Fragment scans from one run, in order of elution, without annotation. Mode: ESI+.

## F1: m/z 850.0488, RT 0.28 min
135.002 <5> 210.923 <6> 216.971 <6> 245.932 <10> 359.943 <6> 449.974 <7> 675.980 <8> 808.004 <100> 809.002 <31> 850.051 <23>

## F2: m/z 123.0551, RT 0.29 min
77.038 <14> 78.983 <12> 96.135 <15> 123.057 <100>

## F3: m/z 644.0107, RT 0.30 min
246.996 <13> 251.057 <13> 285.070 <12> 302.942 <11> 354.906 <13> 362.308 <15> 493.228 <12> 551.203 <13> 558.817 <12> 644.014 <100>

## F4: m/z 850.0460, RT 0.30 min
168.068 <5> 203.064 <5> 217.095 <4> 317.935 <5> 320.910 <4> 471.956 <9> 675.991 <11> 807.999 <100> 809.012 <13> 836.167 <5>

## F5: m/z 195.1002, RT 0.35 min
81.033 <7> 84.958 <7> 95.084 <12> 126.944 <8> 133.087 <7> 135.042 <23> 136.035 <12> 170.973 <7> 177.088 <9> 195.098 <100>

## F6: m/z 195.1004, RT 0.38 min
85.029 <13> 127.076 <14> 129.981 <13> 135.043 <23> 148.983 <10> 166.128 <10> 168.924 <11> 171.970 <11> 178.918 <13> 195.100 <100>

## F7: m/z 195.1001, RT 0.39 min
95.087 <10> 99.043 <8> 110.064 <8> 111.079 <10> 130.918 <10> 135.043 <18> 152.948 <7> 161.087 <11> 170.975 <11> 195.100 <100>

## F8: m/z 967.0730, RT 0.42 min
132.989 <8> 473.966 <6> 482.086 <9> 586.911 <7> 741.776 <8> 803.842 <9> 862.938 <6> 922.008 <100> 923.030 <18> 923.093 <11>

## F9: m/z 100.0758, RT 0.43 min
97.027 <9> 100.076 <100>

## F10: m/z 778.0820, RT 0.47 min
135.002 <18> 152.066 <19> 225.048 <17> 542.954 <25> 593.969 <17> 661.877 <18> 693.997 <100> 694.994 <20> 736.018 <28> 778.081 <17>

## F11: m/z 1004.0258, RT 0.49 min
251.945 <14> 614.606 <15> 741.596 <19> 794.951 <16> 811.757 <15> 819.266 <15> 872.317 <17> 881.957 <16> 943.994 <100> 944.990 <22>

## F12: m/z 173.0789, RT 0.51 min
84.961 <18> 100.935 <15> 110.105 <13> 117.064 <15> 119.089 <21> 125.989 <30> 132.004 <15> 143.994 <16> 150.058 <14> 173.079 <100>

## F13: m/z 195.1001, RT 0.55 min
81.036 <10> 84.957 <9> 95.088 <13> 125.039 <10> 135.043 <39> 137.061 <10> 149.099 <13> 163.046 <11> 177.162 <9> 195.101 <100>

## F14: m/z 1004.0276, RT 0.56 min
270.933 <13> 293.835 <12> 300.961 <12> 485.992 <12> 600.701 <12> 740.070 <14> 777.677 <15> 932.998 <12> 943.991 <100> 944.993 <21>

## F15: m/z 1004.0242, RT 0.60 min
80.945 <15> 86.099 <23> 379.037 <15> 407.071 <15> 541.156 <18> 732.949 <14> 888.371 <15> 943.996 <100> 944.983 <34> 947.011 <22>

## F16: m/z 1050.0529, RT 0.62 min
80.947 <8> 107.968 <9> 129.052 <100> 136.066 <9> 422.414 <9> 457.237 <12> 812.892 <9> 817.006 <12> 992.749 <13> 1007.010 <11>

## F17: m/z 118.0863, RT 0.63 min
95.527 <16> 118.086 <100>

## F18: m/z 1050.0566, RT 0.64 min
129.053 <100> 427.082 <15> 661.075 <10> 836.964 <10> 882.841 <13> 895.383 <12> 943.995 <16> 975.524 <11> 1005.921 <10> 1006.999 <10>

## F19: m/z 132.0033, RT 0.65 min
84.960 <100> 86.093 <11> 87.042 <10> 97.033 <10> 107.018 <9> 107.953 <10> 113.965 <22> 119.019 <9> 122.020 <25> 132.004 <13>

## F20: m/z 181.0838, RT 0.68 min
97.970 <50> 116.994 <13> 124.077 <20> 139.961 <26> 141.958 <48> 148.980 <13> 159.970 <100> 162.943 <15> 165.100 <14> 181.081 <41>

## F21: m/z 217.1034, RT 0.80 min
84.962 <12> 107.084 <13> 129.021 <14> 143.009 <16> 175.022 <16> 192.999 <16> 194.932 <17> 201.115 <13> 211.008 <15> 217.106 <100>

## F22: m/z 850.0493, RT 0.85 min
175.987 <10> 236.969 <8> 245.936 <9> 359.946 <11> 498.956 <8> 675.984 <10> 687.363 <9> 808.001 <100> 809.007 <12> 809.968 <8>

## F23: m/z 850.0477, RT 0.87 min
167.937 <12> 181.960 <10> 431.949 <10> 442.008 <10> 452.947 <12> 757.084 <11> 773.924 <12> 808.005 <100> 809.000 <21> 850.038 <28>

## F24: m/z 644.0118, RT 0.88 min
175.034 <11> 196.095 <10> 209.119 <13> 292.908 <9> 292.991 <9> 362.847 <9> 375.016 <12> 514.940 <11> 568.027 <11> 644.013 <100>

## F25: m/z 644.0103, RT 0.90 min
80.947 <10> 132.979 <9> 139.047 <12> 162.970 <10> 319.036 <9> 385.247 <9> 463.901 <10> 488.991 <8> 588.154 <9> 644.012 <100>

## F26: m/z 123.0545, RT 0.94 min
82.978 <5> 95.085 <4> 101.029 <5> 109.029 <7> 113.963 <5> 114.968 <5> 115.944 <4> 123.055 <100>

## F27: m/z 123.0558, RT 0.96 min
79.016 <6> 80.049 <7> 84.003 <10> 90.022 <9> 94.065 <8> 109.030 <14> 112.038 <7> 113.962 <12> 119.019 <7> 123.057 <100>

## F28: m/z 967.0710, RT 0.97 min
166.032 <14> 229.930 <11> 429.971 <14> 453.932 <11> 528.838 <13> 653.034 <12> 669.844 <15> 920.685 <17> 922.010 <100> 923.012 <33>

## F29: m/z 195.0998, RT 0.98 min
124.033 <19> 130.967 <15> 136.044 <15> 152.961 <16> 155.016 <13> 158.987 <13> 162.118 <17> 185.010 <14> 191.993 <14> 195.097 <100>

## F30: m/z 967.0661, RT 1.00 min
198.048 <13> 227.935 <12> 248.919 <15> 453.920 <16> 519.829 <14> 582.949 <12> 866.465 <15> 921.892 <14> 922.011 <100> 923.028 <40>

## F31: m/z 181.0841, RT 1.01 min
84.960 <20> 97.967 <26> 111.122 <17> 113.963 <36> 122.057 <29> 139.967 <19> 140.083 <20> 141.959 <100> 159.973 <31> 181.086 <70>

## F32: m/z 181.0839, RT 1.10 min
89.937 <23> 99.041 <30> 115.977 <23> 126.104 <33> 137.134 <24> 139.956 <43> 141.956 <100> 158.972 <35> 159.971 <77> 178.985 <49>

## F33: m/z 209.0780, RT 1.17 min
84.959 <14> 125.988 <14> 143.998 <14> 149.060 <15> 175.095 <6> 176.982 <6> 187.123 <7> 191.073 <9> 193.126 <7> 209.079 <100>

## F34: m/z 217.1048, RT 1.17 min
84.958 <5> 119.002 <6> 125.058 <12> 125.983 <19> 135.119 <9> 158.087 <14> 193.969 <9> 201.098 <8> 217.104 <100>

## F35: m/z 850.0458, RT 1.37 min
320.916 <12> 339.946 <16> 340.929 <11> 353.014 <12> 405.176 <12> 500.795 <11> 724.610 <13> 808.002 <100> 808.998 <21> 850.052 <32>

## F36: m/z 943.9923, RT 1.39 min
282.950 <26> 426.066 <14> 490.844 <14> 512.426 <18> 564.850 <14> 574.815 <15> 659.809 <15> 777.005 <15> 922.024 <13> 943.989 <100>

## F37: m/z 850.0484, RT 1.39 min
256.973 <12> 321.118 <13> 632.980 <12> 655.984 <18> 675.980 <21> 696.178 <14> 808.003 <100> 808.998 <34> 810.013 <17> 850.037 <24>

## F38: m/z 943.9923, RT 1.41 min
379.905 <15> 384.011 <15> 386.972 <19> 471.007 <15> 511.128 <16> 515.979 <15> 804.715 <15> 851.691 <16> 887.002 <16> 943.993 <100>

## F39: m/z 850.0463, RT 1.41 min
247.904 <11> 451.039 <11> 543.982 <17> 561.981 <10> 564.978 <14> 675.987 <22> 743.017 <10> 808.004 <100> 808.106 <12> 808.999 <26>

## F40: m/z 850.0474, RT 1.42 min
278.057 <6> 299.936 <14> 310.989 <8> 327.871 <6> 647.046 <8> 655.974 <8> 675.972 <24> 808.001 <100> 809.000 <15> 850.060 <26>

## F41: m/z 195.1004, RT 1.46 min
81.073 <9> 133.088 <20> 135.044 <12> 136.048 <19> 155.056 <12> 161.083 <9> 170.975 <15> 172.972 <8> 179.092 <9> 195.099 <100>

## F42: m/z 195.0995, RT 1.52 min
89.060 <13> 113.072 <13> 135.041 <73> 141.030 <11> 153.962 <12> 154.968 <15> 170.970 <14> 174.990 <12> 176.068 <14> 195.099 <100>

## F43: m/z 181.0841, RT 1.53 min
95.970 <19> 105.955 <17> 113.958 <21> 123.046 <22> 126.996 <16> 128.990 <23> 131.974 <39> 141.960 <59> 176.988 <16> 181.088 <100>

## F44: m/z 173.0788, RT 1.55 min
84.937 <11> 84.960 <41> 97.068 <17> 107.859 <9> 128.144 <9> 131.929 <14> 132.004 <24> 150.012 <13> 150.996 <11> 173.079 <100>

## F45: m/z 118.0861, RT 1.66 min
95.516 <15> 116.364 <18> 118.088 <100>

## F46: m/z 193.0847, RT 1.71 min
91.052 <20> 115.090 <27> 128.963 <25> 135.043 <43> 162.992 <23> 176.047 <21> 180.099 <24> 188.971 <21> 189.997 <24> 193.082 <100>

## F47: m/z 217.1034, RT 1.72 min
79.055 <16> 80.951 <12> 113.965 <18> 131.004 <20> 148.011 <9> 173.952 <10> 181.097 <9> 182.133 <18> 201.121 <12> 217.103 <100>

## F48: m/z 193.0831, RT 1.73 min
103.039 <18> 135.047 <33> 139.037 <21> 157.086 <20> 161.082 <24> 170.029 <28> 171.070 <20> 171.109 <20> 182.045 <27> 193.083 <100>

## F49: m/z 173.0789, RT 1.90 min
88.013 <14> 97.066 <15> 126.099 <7> 131.929 <7> 132.006 <27> 146.005 <8> 150.014 <51> 154.055 <9> 170.018 <7> 173.080 <100>

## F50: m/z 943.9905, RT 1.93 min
83.020 <14> 391.906 <15> 430.947 <14> 437.940 <15> 598.862 <13> 636.792 <13> 762.927 <13> 765.715 <13> 767.347 <15> 943.987 <100>

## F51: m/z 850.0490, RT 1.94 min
104.942 <8> 428.061 <9> 543.956 <12> 644.008 <12> 675.992 <16> 693.967 <9> 721.931 <10> 808.000 <100> 808.085 <10> 809.000 <27>

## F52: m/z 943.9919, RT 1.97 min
135.004 <15> 162.998 <13> 231.073 <13> 356.991 <9> 367.061 <8> 420.854 <9> 691.912 <10> 748.785 <9> 872.245 <9> 943.985 <100>

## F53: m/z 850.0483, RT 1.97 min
132.986 <14> 175.989 <12> 248.918 <14> 299.926 <37> 319.937 <23> 675.993 <19> 807.997 <100> 808.995 <33> 810.003 <17> 850.039 <21>

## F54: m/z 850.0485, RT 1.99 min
153.989 <6> 173.991 <8> 225.108 <6> 227.926 <6> 431.934 <9> 637.337 <6> 675.979 <17> 808.000 <100> 809.003 <21> 850.037 <7>

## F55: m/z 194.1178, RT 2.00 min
124.963 <8> 134.965 <9> 135.041 <38> 135.119 <9> 162.060 <8> 166.989 <7> 170.970 <8> 179.961 <14> 191.062 <9> 194.119 <100>

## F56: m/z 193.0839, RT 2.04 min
99.042 <18> 105.071 <26> 135.011 <21> 135.049 <24> 141.966 <22> 150.097 <19> 150.975 <19> 151.047 <28> 190.059 <26> 193.084 <100>

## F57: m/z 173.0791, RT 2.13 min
84.964 <12> 108.959 <11> 120.033 <10> 122.019 <12> 125.988 <13> 132.002 <78> 142.939 <11> 150.015 <48> 163.059 <11> 173.078 <100>

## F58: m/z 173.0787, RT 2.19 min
90.977 <12> 97.066 <11> 109.101 <11> 122.021 <12> 125.988 <25> 131.042 <15> 132.006 <66> 149.990 <13> 150.016 <100> 173.080 <51>

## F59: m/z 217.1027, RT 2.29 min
90.976 <8> 133.923 <7> 133.998 <7> 147.070 <7> 153.089 <13> 177.003 <7> 180.955 <14> 181.103 <8> 189.039 <7> 217.105 <100>

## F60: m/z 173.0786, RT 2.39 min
84.963 <8> 119.016 <7> 125.987 <10> 126.097 <7> 131.928 <14> 132.002 <31> 143.997 <15> 150.013 <41> 155.104 <14> 173.080 <100>

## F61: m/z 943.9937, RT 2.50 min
207.026 <13> 269.026 <18> 280.881 <16> 300.933 <15> 492.949 <21> 554.045 <16> 566.972 <15> 692.864 <14> 704.823 <16> 943.981 <100>

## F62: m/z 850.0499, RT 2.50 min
132.987 <11> 246.919 <12> 319.933 <13> 358.927 <14> 388.854 <14> 482.903 <12> 563.970 <17> 695.981 <20> 745.867 <12> 808.008 <100>

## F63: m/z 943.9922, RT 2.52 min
145.022 <10> 276.914 <11> 415.284 <11> 648.802 <14> 730.818 <12> 734.865 <13> 735.072 <14> 781.532 <12> 794.680 <13> 943.996 <100>

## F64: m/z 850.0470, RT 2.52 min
210.914 <14> 245.939 <16> 383.022 <17> 451.971 <13> 563.975 <20> 655.972 <18> 676.931 <15> 808.004 <100> 809.015 <21> 850.051 <25>

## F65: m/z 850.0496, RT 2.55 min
135.003 <16> 175.988 <10> 221.960 <12> 245.934 <10> 299.931 <11> 562.918 <11> 675.977 <14> 808.003 <100> 809.008 <18> 850.049 <14>

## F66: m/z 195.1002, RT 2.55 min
84.962 <28> 89.059 <28> 116.000 <18> 134.902 <17> 135.044 <100> 152.073 <44> 154.082 <31> 161.095 <38> 170.981 <24> 191.020 <26>

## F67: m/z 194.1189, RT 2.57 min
85.027 <11> 89.061 <12> 99.042 <9> 131.997 <10> 135.006 <11> 135.046 <58> 157.030 <14> 158.978 <11> 171.959 <10> 194.119 <100>

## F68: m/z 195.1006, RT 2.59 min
85.937 <19> 102.052 <22> 108.987 <18> 123.077 <18> 135.044 <70> 151.962 <18> 153.944 <20> 155.080 <20> 176.141 <26> 195.098 <100>

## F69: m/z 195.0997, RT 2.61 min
76.969 <22> 89.053 <21> 99.986 <24> 125.975 <28> 128.023 <22> 134.024 <31> 135.050 <36> 136.074 <27> 151.096 <28> 195.101 <100>

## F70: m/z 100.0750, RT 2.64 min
77.999 <5> 95.007 <10> 100.076 <100>

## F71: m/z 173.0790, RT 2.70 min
95.051 <10> 104.010 <10> 109.100 <17> 125.962 <12> 132.003 <49> 138.061 <14> 139.022 <13> 140.894 <10> 150.013 <60> 173.077 <100>

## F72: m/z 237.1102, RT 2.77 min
121.102 <20> 157.019 <17> 160.909 <16> 179.107 <32> 186.935 <16> 195.988 <21> 203.068 <25> 216.063 <14> 232.005 <38> 237.107 <100>

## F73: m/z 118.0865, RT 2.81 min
88.030 <17> 118.087 <100>

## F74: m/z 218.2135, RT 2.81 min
83.008 <20> 88.954 <16> 104.070 <13> 119.961 <15> 125.967 <16> 130.999 <16> 164.019 <16> 200.890 <18> 203.125 <17> 218.214 <100>

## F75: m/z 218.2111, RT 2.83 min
88.073 <11> 121.100 <10> 124.025 <12> 132.005 <10> 139.998 <10> 140.991 <11> 164.059 <12> 182.996 <10> 196.896 <14> 218.214 <100>

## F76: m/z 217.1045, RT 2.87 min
99.044 <15> 106.086 <18> 123.080 <14> 131.002 <17> 162.013 <17> 170.121 <16> 196.008 <18> 199.101 <13> 200.107 <13> 217.104 <100>

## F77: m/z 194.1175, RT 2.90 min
97.105 <6> 106.025 <7> 122.069 <8> 133.084 <9> 135.044 <25> 136.048 <8> 165.035 <8> 171.121 <7> 191.023 <8> 194.120 <100>

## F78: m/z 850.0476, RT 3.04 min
163.038 <10> 177.094 <9> 228.915 <11> 241.014 <10> 323.077 <9> 439.996 <9> 472.956 <10> 543.959 <9> 807.999 <100> 850.059 <19>

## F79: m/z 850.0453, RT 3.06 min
297.922 <15> 299.820 <9> 318.887 <9> 554.011 <10> 554.967 <8> 576.895 <8> 637.083 <9> 808.008 <100> 809.000 <21> 850.045 <44>

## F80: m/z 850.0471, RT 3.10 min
212.916 <9> 228.915 <13> 232.915 <9> 366.952 <8> 656.048 <9> 675.974 <7> 694.312 <9> 807.998 <100> 809.001 <32> 850.056 <29>

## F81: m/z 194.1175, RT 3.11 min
109.070 <6> 128.985 <6> 131.000 <6> 135.046 <21> 159.037 <6> 167.118 <6> 170.972 <9> 177.023 <9> 177.095 <6> 194.119 <100>

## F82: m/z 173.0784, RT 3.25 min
115.074 <5> 131.931 <12> 132.003 <23> 148.017 <6> 150.015 <14> 154.094 <7> 160.056 <4> 162.066 <6> 164.981 <7> 173.079 <100>

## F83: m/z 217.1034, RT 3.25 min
98.066 <14> 131.054 <17> 134.114 <12> 136.930 <17> 137.020 <11> 174.018 <11> 201.073 <15> 202.123 <12> 203.103 <13> 217.104 <100>

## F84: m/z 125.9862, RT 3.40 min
75.025 <11> 83.085 <10> 84.960 <100> 85.956 <9> 101.091 <13> 115.031 <14>

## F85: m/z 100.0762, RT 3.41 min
78.545 <4> 100.075 <100>

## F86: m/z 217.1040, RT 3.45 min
88.951 <12> 134.930 <12> 149.991 <13> 157.025 <12> 160.797 <18> 175.970 <12> 191.073 <16> 192.021 <13> 194.118 <13> 217.105 <100>

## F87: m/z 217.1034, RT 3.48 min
134.865 <86> 135.079 <68> 148.004 <75> 154.989 <95> 155.110 <70> 155.980 <86> 160.966 <64> 186.932 <66> 193.026 <100> 201.113 <73>

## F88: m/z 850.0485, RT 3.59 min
128.953 <9> 132.978 <9> 215.973 <8> 287.944 <8> 604.166 <8> 659.374 <8> 675.982 <9> 808.006 <100> 808.992 <13> 850.043 <29>

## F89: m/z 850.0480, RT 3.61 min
175.033 <8> 329.013 <11> 389.911 <10> 402.940 <8> 446.955 <10> 469.935 <8> 476.910 <8> 807.998 <100> 809.010 <22> 850.043 <24>

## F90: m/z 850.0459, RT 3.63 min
174.942 <15> 245.933 <14> 299.921 <12> 322.893 <11> 326.875 <11> 675.966 <29> 769.590 <12> 787.804 <10> 807.996 <100> 809.005 <11>

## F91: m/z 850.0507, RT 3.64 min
135.002 <19> 196.939 <9> 246.980 <11> 247.931 <8> 319.937 <12> 431.968 <9> 739.560 <9> 808.002 <100> 808.999 <22> 817.636 <9>

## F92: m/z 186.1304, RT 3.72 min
101.986 <11> 103.057 <11> 105.935 <25> 110.067 <11> 112.951 <14> 143.994 <17> 151.113 <11> 162.988 <11> 163.116 <100> 181.123 <31>

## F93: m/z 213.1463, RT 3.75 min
83.023 <9> 84.958 <22> 99.085 <10> 112.036 <10> 113.016 <10> 114.067 <12> 125.990 <30> 189.007 <11> 195.139 <10> 213.146 <100>

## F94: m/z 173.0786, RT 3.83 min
80.994 <10> 90.980 <10> 97.030 <15> 97.989 <12> 113.044 <12> 132.005 <54> 150.014 <42> 154.122 <13> 156.096 <10> 173.081 <100>

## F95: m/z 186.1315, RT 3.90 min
75.027 <15> 84.959 <19> 123.947 <15> 124.118 <15> 145.104 <33> 148.011 <15> 163.092 <19> 163.116 <100> 175.058 <16> 181.948 <22>

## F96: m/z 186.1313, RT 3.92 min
75.026 <17> 127.096 <27> 137.054 <15> 145.106 <26> 149.999 <14> 159.975 <16> 162.976 <14> 163.117 <100> 181.127 <17> 186.130 <16>

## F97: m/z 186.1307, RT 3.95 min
89.043 <18> 99.061 <16> 99.080 <16> 114.061 <17> 114.101 <17> 125.098 <20> 127.093 <33> 145.109 <56> 163.113 <100> 169.153 <22>

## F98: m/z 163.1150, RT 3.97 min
79.022 <43> 102.926 <47> 110.040 <34> 122.021 <100> 128.989 <41> 139.976 <35> 140.062 <42> 146.082 <45> 146.101 <40> 149.065 <47>

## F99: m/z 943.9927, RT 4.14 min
135.002 <21> 348.995 <12> 363.107 <19> 497.023 <16> 743.246 <17> 836.340 <11> 883.009 <13> 934.027 <13> 937.254 <13> 943.997 <100>

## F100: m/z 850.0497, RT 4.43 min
268.928 <5> 357.023 <6> 515.989 <7> 563.966 <6> 675.980 <14> 807.900 <10> 807.995 <100> 808.868 <5> 808.993 <18> 850.048 <6>

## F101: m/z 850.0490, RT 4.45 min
186.008 <8> 228.909 <9> 245.939 <7> 254.973 <9> 297.939 <8> 386.874 <7> 808.001 <100> 809.001 <17> 809.993 <10> 850.051 <16>

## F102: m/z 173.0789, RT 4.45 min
80.994 <18> 84.959 <27> 88.015 <11> 122.031 <20> 128.991 <25> 131.926 <10> 139.077 <13> 150.015 <47> 151.018 <15> 173.078 <100>

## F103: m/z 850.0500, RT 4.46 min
135.004 <14> 270.149 <8> 348.977 <9> 408.923 <8> 432.907 <8> 540.229 <8> 573.267 <8> 685.023 <7> 807.995 <100> 850.041 <14>

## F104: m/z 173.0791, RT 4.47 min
88.012 <11> 110.067 <10> 111.930 <8> 112.052 <10> 126.095 <8> 132.003 <83> 148.057 <11> 150.014 <37> 168.026 <13> 173.081 <100>

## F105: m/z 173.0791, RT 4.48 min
83.933 <7> 113.986 <9> 114.967 <10> 122.024 <9> 126.098 <10> 132.003 <26> 150.013 <21> 156.107 <8> 156.142 <9> 173.080 <100>

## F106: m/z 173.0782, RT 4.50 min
121.103 <7> 125.989 <9> 132.006 <27> 145.082 <6> 146.990 <6> 150.015 <60> 151.014 <6> 155.107 <7> 170.998 <7> 173.080 <100>

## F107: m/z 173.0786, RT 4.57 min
84.962 <8> 98.985 <9> 104.007 <11> 122.017 <17> 132.003 <62> 144.000 <12> 150.013 <59> 155.106 <12> 167.953 <8> 173.080 <100>

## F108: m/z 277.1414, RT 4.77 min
109.100 <8> 115.009 <9> 123.078 <9> 157.045 <9> 158.998 <12> 162.129 <9> 182.016 <11> 193.079 <8> 194.942 <8> 277.143 <100>

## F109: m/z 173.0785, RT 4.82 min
88.013 <12> 102.969 <6> 114.093 <8> 125.044 <8> 132.003 <28> 148.074 <9> 150.016 <40> 158.000 <7> 160.031 <7> 173.079 <100>

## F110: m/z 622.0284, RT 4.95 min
186.961 <3> 227.925 <3> 267.942 <3> 269.936 <3> 332.954 <3> 351.955 <3> 393.975 <5> 475.996 <5> 540.005 <11> 622.030 <100>

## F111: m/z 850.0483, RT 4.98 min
165.942 <10> 175.036 <9> 228.913 <15> 268.885 <13> 290.941 <12> 436.940 <9> 570.949 <9> 808.003 <100> 809.007 <16> 850.039 <18>

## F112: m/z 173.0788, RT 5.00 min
83.085 <9> 91.022 <12> 121.982 <9> 124.012 <11> 131.960 <8> 132.002 <24> 143.002 <8> 150.015 <45> 163.056 <9> 173.078 <100>

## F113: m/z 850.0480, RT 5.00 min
151.004 <11> 187.053 <7> 320.978 <7> 325.119 <8> 335.153 <7> 675.963 <8> 807.907 <8> 807.997 <100> 812.914 <10> 850.048 <18>

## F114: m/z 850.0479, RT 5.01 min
174.003 <6> 275.135 <6> 411.944 <5> 474.859 <5> 592.050 <5> 756.878 <7> 808.001 <100> 809.001 <18> 810.007 <6> 850.053 <20>

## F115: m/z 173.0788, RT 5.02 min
84.958 <11> 88.038 <5> 104.011 <21> 113.989 <16> 128.003 <9> 131.949 <10> 132.003 <26> 150.015 <28> 157.989 <5> 173.081 <100>

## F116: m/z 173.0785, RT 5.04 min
82.026 <10> 84.960 <18> 87.043 <9> 129.093 <9> 131.982 <8> 132.005 <46> 133.018 <8> 150.013 <38> 150.979 <8> 173.078 <100>

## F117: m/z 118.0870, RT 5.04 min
96.513 <16> 107.015 <15> 118.085 <100>

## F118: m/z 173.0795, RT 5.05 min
80.995 <10> 97.065 <11> 102.970 <9> 115.962 <12> 121.001 <9> 132.000 <19> 140.949 <9> 150.016 <40> 156.136 <8> 173.079 <100>

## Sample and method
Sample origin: Citrus sinensis
Mass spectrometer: maXis 4G
Preparation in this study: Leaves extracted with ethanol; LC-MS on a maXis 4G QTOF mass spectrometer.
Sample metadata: extract: ethanol; method: maXis 4G LC-MS; material: leaf
Data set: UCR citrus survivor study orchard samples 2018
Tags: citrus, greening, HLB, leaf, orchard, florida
